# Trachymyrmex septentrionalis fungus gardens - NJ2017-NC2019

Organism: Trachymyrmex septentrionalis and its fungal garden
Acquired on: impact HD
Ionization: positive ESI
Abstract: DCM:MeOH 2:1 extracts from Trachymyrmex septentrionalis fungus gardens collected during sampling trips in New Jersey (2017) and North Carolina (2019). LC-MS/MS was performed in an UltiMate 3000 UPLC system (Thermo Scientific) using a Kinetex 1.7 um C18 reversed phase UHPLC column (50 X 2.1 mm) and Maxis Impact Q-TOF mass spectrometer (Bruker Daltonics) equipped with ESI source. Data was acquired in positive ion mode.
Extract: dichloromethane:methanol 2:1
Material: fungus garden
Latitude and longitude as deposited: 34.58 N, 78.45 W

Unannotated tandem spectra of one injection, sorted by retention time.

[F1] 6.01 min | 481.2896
mass/charge|I
95.051|4
97.070|4
109.069|3
123.052|3
123.090|2
133.071|4
135.089|2
140.045|6
149.106|2
153.065|3
161.106|3
168.042|5
175.051|2
185.109|3
189.141|3
355.216|45
356.221|11
357.217|3
373.221|3
415.344|3
464.330|2
466.399|3
478.293|3
478.336|13
479.280|7
479.302|8
479.340|19
481.288|100

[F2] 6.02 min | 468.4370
mass/charge|I
102.058|9
311.283|56
312.287|12
328.309|13
329.313|4
368.343|100
369.346|29
465.330|5
468.436|47

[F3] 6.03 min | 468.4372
mass/charge|I
102.058|13
311.283|62
312.287|11
328.310|14
368.343|100
369.347|32
468.436|46

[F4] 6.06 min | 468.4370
mass/charge|I
102.058|18
123.087|6
311.282|84
312.287|16
328.310|16
368.343|100
369.346|34
453.327|6
468.436|60

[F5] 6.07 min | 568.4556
mass/charge|I
102.059|6
123.087|18
311.282|28
312.286|8
368.343|100
369.347|24
394.360|5
568.454|27

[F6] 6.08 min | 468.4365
mass/charge|I
81.033|6
102.058|13
121.071|5
311.282|61
312.284|15
328.312|17
368.343|100
369.346|31
468.437|45

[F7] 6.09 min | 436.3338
mass/charge|I
95.052|8
107.053|12
109.069|16
119.055|7
121.070|14
123.087|6
133.073|9
135.089|12
145.072|6
147.088|7
148.048|6
149.069|5
151.050|9
159.091|7
161.109|7
171.094|8
173.109|9
175.125|5
185.110|6
189.139|10
201.143|8
203.159|10
219.154|12
295.225|7
313.239|11
421.339|6
434.300|91
436.333|100

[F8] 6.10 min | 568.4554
mass/charge|I
102.059|7
123.087|17
252.252|7
311.283|25
312.285|5
368.343|100
369.347|28
394.357|6
436.368|4
568.455|28

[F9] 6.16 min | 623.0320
mass/charge|I
287.933|4
289.929|6
329.948|4
331.942|10
351.950|6
373.956|4
393.964|18
413.971|12
415.965|10
455.982|16
457.979|6
475.988|18
477.985|29
540.004|79
541.006|9
558.014|26
623.032|100

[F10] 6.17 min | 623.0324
mass/charge|I
289.931|4
331.943|9
351.951|6
373.955|4
393.963|16
413.970|11
415.966|12
455.982|16
457.981|5
475.990|20
477.985|30
540.004|86
541.007|8
558.014|27
623.032|100

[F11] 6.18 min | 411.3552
mass/charge|I
95.051|31
107.054|38
109.068|29
119.054|20
121.072|28
123.087|22
129.041|19
131.057|39
133.073|28
135.089|43
145.073|66
147.090|64
149.107|20
157.075|67
159.092|69
161.108|35
163.125|20
171.094|28
173.108|29
175.089|96
185.110|20
189.105|22
211.127|29
225.144|20
253.180|23
393.342|60
394.347|27
411.355|100

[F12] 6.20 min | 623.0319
mass/charge|I
269.921|5
289.930|7
291.924|4
331.942|9
333.938|4
351.950|7
353.947|4
373.956|4
393.963|18
413.970|10
415.965|12
455.983|17
457.976|4
475.989|19
477.985|31
540.003|84
541.008|10
558.014|27
623.031|100

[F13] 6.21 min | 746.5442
mass/charge|I
95.051|13
109.070|14
119.055|11
126.062|34
138.063|100
156.077|25
184.051|17
231.192|12
243.193|31
254.231|11
259.189|11
260.220|79
261.213|15
272.244|38
273.247|11
276.219|24
278.235|20
294.230|18
336.279|13
392.310|13
410.318|25
514.457|18
515.459|11
532.470|57
533.473|19
548.464|10
566.475|25
743.466|13

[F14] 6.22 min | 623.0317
mass/charge|I
125.962|4
269.922|5
287.935|4
289.931|6
290.913|4
311.935|4
329.945|4
331.944|10
333.938|4
349.953|4
351.950|8
352.936|4
353.947|4
373.956|5
393.963|20
413.970|14
415.966|15
455.981|18
457.979|6
475.990|23
477.985|36
540.004|93
541.007|9
558.014|29
559.020|4
623.032|100

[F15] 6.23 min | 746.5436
mass/charge|I
109.069|15
126.062|16
131.056|16
138.064|100
145.075|20
156.078|22
159.090|15
184.050|45
231.193|22
243.194|29
260.220|76
261.205|24
272.244|66
273.247|15
276.219|41
277.205|15
278.231|20
294.229|17
410.318|28
514.462|27
532.470|45
533.472|20
534.493|14
550.480|15
566.477|36
575.507|23
743.484|40
744.476|24

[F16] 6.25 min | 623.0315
mass/charge|I
125.961|4
269.921|5
287.934|4
289.930|8
291.925|5
329.946|4
331.943|10
351.949|8
353.944|5
373.956|5
393.962|19
395.958|5
413.970|12
415.966|15
455.982|18
457.979|5
475.989|21
477.985|35
478.985|5
540.003|96
541.006|11
558.016|32
623.032|100

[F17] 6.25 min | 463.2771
mass/charge|I
131.018|2
355.214|38
356.220|8
373.227|2
463.277|100

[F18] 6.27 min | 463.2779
mass/charge|I
81.034|2
95.052|2
131.019|2
135.087|2
149.106|1
168.043|2
355.215|36
356.217|11
357.221|2
427.340|1
445.327|2
460.343|2
461.321|3
461.358|2
463.277|100

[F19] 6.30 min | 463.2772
mass/charge|I
95.051|2
109.069|4
123.086|2
131.016|2
133.072|3
135.088|2
140.043|8
145.073|3
147.091|3
159.091|2
163.125|2
168.042|7
173.072|2
177.032|3
177.068|2
205.101|2
241.182|2
355.215|38
356.219|9
357.222|2
385.331|2
399.356|2
409.341|2
427.352|2
445.324|2
460.354|2
461.345|5
463.278|100

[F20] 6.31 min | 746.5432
mass/charge|I
119.054|10
150.065|17
184.051|30
231.194|23
243.195|28
260.222|100
261.210|39
272.243|36
276.218|20
277.200|13
278.233|37
294.231|23
312.241|10
314.259|13
336.277|10
412.336|11
502.458|12
514.461|57
515.462|22
532.470|42
533.475|22
534.485|20
566.476|70
567.475|25
575.505|13
584.487|22
728.536|11
743.468|11

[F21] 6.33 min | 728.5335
mass/charge|I
93.035|16
94.031|15
131.057|13
155.117|19
167.119|32
184.052|41
231.194|12
243.193|22
247.189|23
259.189|27
260.222|84
261.207|36
264.218|19
272.243|18
276.218|100
277.217|29
278.232|23
294.230|41
336.279|18
348.278|17
364.314|18
514.458|35
515.464|14
530.456|32
532.470|43
548.465|65
549.469|24
550.481|14

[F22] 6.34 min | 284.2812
mass/charge|I
74.021|1
83.051|1
88.041|8
100.042|2
102.058|11
116.076|3
121.070|3
144.111|1
158.128|2
200.181|2
240.251|1
241.111|1
282.264|1
284.281|100

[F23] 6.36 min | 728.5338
mass/charge|I
91.019|9
93.036|8
94.030|16
155.117|15
167.119|38
184.051|37
247.188|10
254.234|9
258.206|13
259.189|18
260.220|27
261.207|16
264.216|21
272.244|22
276.217|100
277.205|29
294.229|39
336.280|14
348.279|14
364.312|21
514.457|11
530.456|20
531.458|15
532.467|13
548.464|71
549.469|29
550.478|24
725.457|9

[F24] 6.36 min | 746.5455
mass/charge|I
150.066|18
184.051|31
231.192|28
243.195|29
248.222|20
260.222|100
261.210|27
272.244|79
273.247|15
274.238|22
275.222|41
276.220|18
278.232|33
280.247|19
292.250|30
294.230|24
514.457|48
515.463|29
532.471|52
533.474|18
534.487|24
546.488|35
547.487|15
564.497|21
566.476|59
567.480|23
584.487|16
728.536|15

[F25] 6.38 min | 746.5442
mass/charge|I
105.037|10
150.065|20
184.050|20
231.192|24
243.194|16
248.221|10
260.221|100
261.209|23
272.244|35
274.235|9
275.223|13
276.217|14
278.234|26
280.247|13
292.250|15
294.232|17
336.276|8
502.460|9
514.459|38
515.461|15
532.467|36
533.474|17
534.484|9
546.483|10
564.498|9
566.474|42
567.478|13
728.531|8

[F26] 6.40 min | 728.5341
mass/charge|I
95.051|20
131.057|12
145.075|17
155.117|13
159.092|18
167.121|14
184.050|100
193.175|13
245.209|19
257.211|40
258.210|12
261.210|13
272.241|19
274.240|59
275.222|62
276.221|44
277.220|12
278.232|13
292.250|19
528.475|20
529.476|13
546.487|25
547.490|13
548.463|22
550.479|38
551.485|13
708.539|15
726.469|12

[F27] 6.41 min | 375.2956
mass/charge|I
69.031|9
95.051|9
155.062|9
157.076|34
158.078|9
171.090|10
181.078|12
182.089|9
193.081|13
194.088|11
195.096|31
197.112|11
207.095|16
208.104|19
209.112|32
210.117|14
211.128|21
221.114|26
222.120|14
223.130|38
234.119|12
235.130|85
236.135|24
249.148|76
250.154|85
251.162|62
291.197|16
375.297|100

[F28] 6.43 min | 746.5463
mass/charge|I
95.051|13
131.056|18
138.063|14
150.066|12
184.051|40
231.192|22
243.193|28
260.221|100
261.208|28
272.243|48
273.247|15
274.238|17
275.224|17
276.219|21
278.233|34
292.250|17
294.230|15
514.458|49
515.462|18
532.470|42
533.476|21
534.478|12
546.488|13
564.491|12
566.475|31
575.501|14
743.502|15
744.515|12

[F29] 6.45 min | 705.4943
mass/charge|I
140.042|5
156.077|7
158.056|7
184.050|100
185.055|7
223.110|7
251.109|6
307.141|6
309.153|6
321.230|6
405.215|5
449.283|9
522.446|7
540.461|32
541.465|12
542.441|22
549.372|28
550.379|13
573.332|6
587.390|6
603.388|13
604.390|7
605.404|45
606.404|18
702.467|11
702.525|6
703.479|35
705.490|26

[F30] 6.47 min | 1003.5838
mass/charge|I
195.040|7
259.154|36
260.157|17
443.234|8
489.240|10
513.238|5
515.253|7
529.273|17
637.326|5
663.355|6
677.366|8
693.369|7
694.373|21
695.385|6
732.428|7
733.429|14
734.435|9
735.438|6
937.590|36
938.593|24
939.596|12
968.564|8
970.585|76
971.587|48
972.593|13
1001.569|6
1001.660|8
1003.581|100

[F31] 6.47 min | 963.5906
mass/charge|I
83.013|5
181.026|7
203.085|6
209.098|16
219.084|24
219.156|23
237.095|54
238.098|10
259.154|100
260.157|16
265.163|6
275.148|9
293.162|29
294.164|7
379.239|20
453.251|5
500.331|8
501.336|7
615.354|15
616.355|8
669.409|5
671.417|94
672.420|46
673.426|13
907.526|5
961.580|9
961.674|7
963.591|28

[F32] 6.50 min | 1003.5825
mass/charge|I
255.066|6
259.154|23
260.157|12
275.188|8
443.228|9
489.242|9
515.256|15
529.277|16
530.281|9
677.370|15
692.360|8
693.366|9
694.363|13
732.427|7
733.425|11
734.437|9
929.505|8
937.588|44
938.591|35
939.596|7
968.573|8
969.569|7
970.583|76
971.589|53
972.595|17
1001.567|15
1001.616|12
1003.584|100

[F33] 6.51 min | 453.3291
mass/charge|I
95.051|8
102.059|6
107.052|6
109.069|10
121.068|7
127.009|6
133.073|8
135.052|7
135.090|6
145.077|7
147.092|8
149.105|12
157.074|7
161.106|6
163.124|6
173.110|15
191.155|7
199.125|6
207.078|6
213.141|7
281.155|7
311.288|7
368.344|12
369.351|8
437.328|6
451.311|14
451.409|8
453.327|100

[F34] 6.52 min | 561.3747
mass/charge|I
140.043|2
158.054|3
249.093|35
250.097|4
251.097|2
305.123|12
306.126|3
313.261|4
524.425|1
542.437|5
543.438|2
558.416|3
559.370|2
559.425|4
561.374|100

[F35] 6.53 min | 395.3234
mass/charge|I
69.031|35
83.049|46
95.052|47
96.048|38
105.038|46
131.058|41
133.073|56
143.058|46
145.074|62
147.091|34
157.075|98
159.091|97
169.075|60
171.092|36
183.093|34
185.110|41
197.111|49
199.126|62
211.128|100
213.143|76
223.129|70
225.143|46
237.148|37
251.163|53
253.178|43
377.311|40
393.340|37
395.326|39

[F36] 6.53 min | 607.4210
mass/charge|I
145.001|20
177.031|100
178.035|14
393.346|5
411.356|6
507.363|11
547.268|15
548.274|7
604.440|5
605.428|8
607.426|4

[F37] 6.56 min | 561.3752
mass/charge|I
95.051|2
249.093|34
250.095|4
305.124|10
306.126|3
313.263|5
485.354|1
542.435|2
558.409|2
558.447|2
559.397|4
561.373|100

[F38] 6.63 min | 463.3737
mass/charge|I
95.051|16
109.069|22
121.071|14
123.087|17
133.073|27
135.088|22
145.075|44
147.090|37
149.105|16
159.092|43
161.108|32
163.087|17
173.109|17
177.104|15
187.126|14
201.143|16
233.208|15
241.177|28
245.136|14
381.343|100
382.346|34
391.328|14
399.353|45
400.358|16
409.339|42
410.342|20
427.351|49
428.355|22

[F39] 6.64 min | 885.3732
mass/charge|I
91.019|9
119.055|69
120.058|7
377.044|9
441.366|67
442.371|31
443.374|6
455.096|8
495.129|7
571.165|8
575.265|8
576.271|3
611.194|5
649.213|26
650.219|10
651.223|3
689.245|33
690.246|12
729.274|8
730.284|4
767.292|56
768.296|30
769.295|7
807.324|40
808.328|18
809.331|5
883.595|8
885.373|100

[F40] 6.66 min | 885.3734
mass/charge|I
91.019|8
119.055|62
120.059|6
377.048|9
441.363|6
455.096|9
495.132|10
571.164|8
572.169|4
575.263|10
611.194|4
649.212|29
650.213|8
651.219|3
689.244|30
690.247|12
691.255|4
729.276|8
730.278|3
767.293|63
768.298|33
769.299|6
807.327|42
808.330|16
809.330|6
881.578|4
883.590|9
885.375|100

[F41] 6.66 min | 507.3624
mass/charge|I
71.047|2
93.035|2
95.053|4
109.070|5
121.071|2
123.087|3
135.088|4
137.071|2
195.079|7
223.134|3
237.095|3
249.092|4
251.110|4
252.253|26
253.256|5
255.143|2
256.247|5
257.232|3
283.248|4
313.264|8
423.079|3
465.328|3
504.396|3
504.443|3
505.252|3
505.353|23
505.468|4
507.361|100

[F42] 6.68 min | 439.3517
mass/charge|I
95.051|4
107.054|3
109.069|6
121.071|5
123.086|5
133.073|4
135.088|5
137.104|5
147.089|3
149.069|10
149.106|5
159.091|3
163.087|4
173.108|3
175.125|3
177.104|3
187.125|3
189.142|7
191.158|5
205.139|3
207.155|5
215.160|3
233.136|5
233.172|6
287.223|9
301.203|5
437.332|3
439.351|100

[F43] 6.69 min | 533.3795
mass/charge|I
95.051|4
131.058|3
145.001|28
149.031|4
177.031|78
178.034|11
221.096|13
277.126|16
313.265|4
461.300|3
493.316|3
498.411|4
531.364|8
531.397|8
533.379|100

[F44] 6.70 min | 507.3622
mass/charge|I
81.033|10
95.053|13
107.054|12
109.070|6
123.085|8
125.030|6
125.065|7
137.104|6
147.093|6
157.077|10
163.014|6
195.075|9
251.106|16
252.251|100
253.252|10
256.250|8
313.258|14
431.357|6
445.315|7
465.327|6
467.106|10
467.340|11
468.349|11
504.374|10
504.443|9
505.361|33
505.425|10
507.360|98

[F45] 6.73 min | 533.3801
mass/charge|I
145.001|24
177.031|100
178.035|9
221.093|7
277.128|4
305.117|7
361.184|43
362.188|10
417.250|21
418.253|7
473.313|7
495.294|39
496.296|7
530.394|4
531.396|23
533.379|41

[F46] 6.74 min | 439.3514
mass/charge|I
95.051|4
109.069|6
119.056|3
121.071|5
123.088|3
133.072|4
135.089|3
137.104|3
145.074|3
149.070|11
149.106|5
151.085|3
161.108|3
163.088|3
175.125|3
177.103|4
187.127|2
189.143|7
205.138|3
205.175|4
207.154|4
215.160|4
233.136|4
233.172|5
287.224|9
301.202|4
421.340|2
439.351|100

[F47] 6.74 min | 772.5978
mass/charge|I
131.056|8
133.072|8
135.090|13
145.073|9
155.117|13
184.051|98
245.210|10
247.226|11
257.210|26
258.215|8
274.238|42
275.223|67
276.227|15
280.248|19
282.266|14
292.250|56
293.249|21
300.277|100
301.281|22
310.264|10
376.313|7
556.504|19
557.509|8
574.518|48
575.520|30
592.528|52
593.531|21
769.544|8

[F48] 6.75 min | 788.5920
mass/charge|I
109.070|10
126.061|9
138.064|37
184.051|100
245.211|10
257.209|14
273.206|10
274.213|9
274.237|15
275.220|12
278.234|9
290.234|27
291.237|9
292.248|10
300.278|37
301.281|10
308.245|11
313.261|10
373.176|10
438.351|9
556.508|9
574.519|14
575.514|8
590.514|11
608.524|18
785.493|9
785.558|9
786.612|13

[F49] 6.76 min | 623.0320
mass/charge|I
269.922|4
287.933|3
289.929|7
290.913|4
291.925|4
331.942|12
333.939|4
351.951|7
353.945|4
373.955|4
393.963|19
413.970|14
415.966|13
455.983|17
457.978|5
475.990|20
477.985|32
478.984|4
540.004|82
541.007|8
558.015|29
623.032|100

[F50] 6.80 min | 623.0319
mass/charge|I
269.922|3
289.929|6
291.924|4
329.947|4
331.943|10
351.950|8
393.963|17
395.959|4
413.971|13
415.966|11
455.982|14
457.978|5
475.989|18
477.985|30
540.004|77
541.007|8
558.015|25
623.031|100

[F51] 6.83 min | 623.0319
mass/charge|I
289.930|5
290.915|4
331.943|9
351.950|5
353.946|4
393.962|17
395.958|4
413.969|10
415.967|10
455.981|15
457.977|5
475.989|18
477.986|31
540.004|82
541.006|10
558.015|27
623.032|100
